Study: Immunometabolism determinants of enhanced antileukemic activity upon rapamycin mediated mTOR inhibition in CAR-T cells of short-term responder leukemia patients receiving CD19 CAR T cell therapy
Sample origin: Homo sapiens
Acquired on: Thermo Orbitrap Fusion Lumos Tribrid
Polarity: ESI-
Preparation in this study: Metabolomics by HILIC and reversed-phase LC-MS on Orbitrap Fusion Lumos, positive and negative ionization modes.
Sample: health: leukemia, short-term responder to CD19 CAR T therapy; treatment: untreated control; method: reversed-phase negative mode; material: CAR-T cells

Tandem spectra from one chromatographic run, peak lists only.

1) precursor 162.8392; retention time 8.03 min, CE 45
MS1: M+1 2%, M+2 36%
44.9978 100
92.9954 65
105.1197 32
118.9180 30

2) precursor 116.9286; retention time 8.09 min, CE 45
99.9254 100
116.9282 6

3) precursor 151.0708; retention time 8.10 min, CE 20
88.0667 100
88.9877 13
106.0772 74
122.9517 3
134.9862 3
151.0703 18

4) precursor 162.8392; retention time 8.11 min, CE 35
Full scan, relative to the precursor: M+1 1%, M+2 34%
44.9978 100
78.9865 21
92.9956 60
118.9180 26
118.9926 38

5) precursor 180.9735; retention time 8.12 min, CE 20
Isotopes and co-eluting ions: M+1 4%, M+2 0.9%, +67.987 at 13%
44.9978 89
88.9878 4
92.9196 44
92.9935 50
112.9852 25
136.9094 9
136.9832 100
180.9729 8

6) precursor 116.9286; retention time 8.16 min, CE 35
73.0292 10
99.9255 100
116.9282 32

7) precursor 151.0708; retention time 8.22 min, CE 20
44.9979 4
88.0667 100
88.9877 12
106.0772 77
106.9925 4
151.0703 18

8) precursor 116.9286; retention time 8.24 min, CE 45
99.9254 100
116.9281 4

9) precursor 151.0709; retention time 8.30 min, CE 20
86.0512 5
88.0667 100
88.9877 12
106.0772 74
151.0703 14

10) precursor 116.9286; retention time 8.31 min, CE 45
99.9255 100
116.9282 6

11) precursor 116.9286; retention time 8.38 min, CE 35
73.0292 10
99.9255 100
116.9281 27

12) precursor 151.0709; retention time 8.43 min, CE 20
86.0512 4
88.0667 100
88.9879 6
106.0772 77
117.0298 3
122.9518 3
151.0704 15

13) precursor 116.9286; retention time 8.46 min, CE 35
73.0292 11
99.9255 100
116.9282 31

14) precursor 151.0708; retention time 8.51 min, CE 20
86.0510 5
88.0667 100
88.9878 7
100.0686 3
106.0772 83
122.9518 3
151.0704 16

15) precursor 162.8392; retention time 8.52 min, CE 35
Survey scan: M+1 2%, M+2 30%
44.9978 100
118.9922 42
129.1431 31
162.8384 49

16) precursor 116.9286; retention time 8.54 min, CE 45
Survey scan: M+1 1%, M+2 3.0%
73.0292 3
99.9254 100
116.9281 6

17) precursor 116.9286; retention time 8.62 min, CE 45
73.0292 4
99.9255 100
116.9281 6

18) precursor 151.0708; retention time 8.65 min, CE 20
86.0510 6
88.0667 100
88.9877 6
106.0772 69
122.9516 3
151.0703 14

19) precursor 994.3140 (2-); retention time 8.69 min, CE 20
971.3060 100
971.8077 68
972.3082 5

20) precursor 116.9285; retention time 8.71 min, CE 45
99.9254 100
116.9281 6

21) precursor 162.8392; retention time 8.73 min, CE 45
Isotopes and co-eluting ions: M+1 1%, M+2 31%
44.9979 100
45.0618 26
59.0135 34
66.8867 28
118.9180 42
145.8898 39

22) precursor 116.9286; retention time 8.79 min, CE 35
73.0292 12
99.9255 100
116.9281 31

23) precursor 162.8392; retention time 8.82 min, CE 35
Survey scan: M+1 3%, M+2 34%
44.9979 100
59.0135 35
91.0188 24
92.9956 42
118.9924 50
128.1147 25
162.8392 46

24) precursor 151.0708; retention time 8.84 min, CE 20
88.0667 100
106.0772 77
151.0704 15

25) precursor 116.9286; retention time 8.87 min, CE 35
73.0292 10
99.9254 100
116.9282 29

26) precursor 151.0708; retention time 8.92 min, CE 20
86.0512 4
88.0667 100
106.0772 78
107.0497 3
151.0703 15

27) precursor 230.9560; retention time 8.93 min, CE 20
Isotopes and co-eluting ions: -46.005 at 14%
96.1168 5
113.9830 6
116.9282 9
143.9156 7
156.9548 9
184.9499 100
221.9053 6

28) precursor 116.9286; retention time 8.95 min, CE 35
59.0135 3
73.0292 11
99.9254 100
116.9282 30

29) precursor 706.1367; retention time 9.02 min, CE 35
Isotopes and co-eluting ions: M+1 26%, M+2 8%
78.9587 69
96.9693 100
158.9249 10
176.9355 10
261.0956 6
272.9565 9
341.8540 5
346.0552 61
404.7496 5
408.0110 18

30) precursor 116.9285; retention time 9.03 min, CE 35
73.0292 10
99.9254 100
116.9281 30
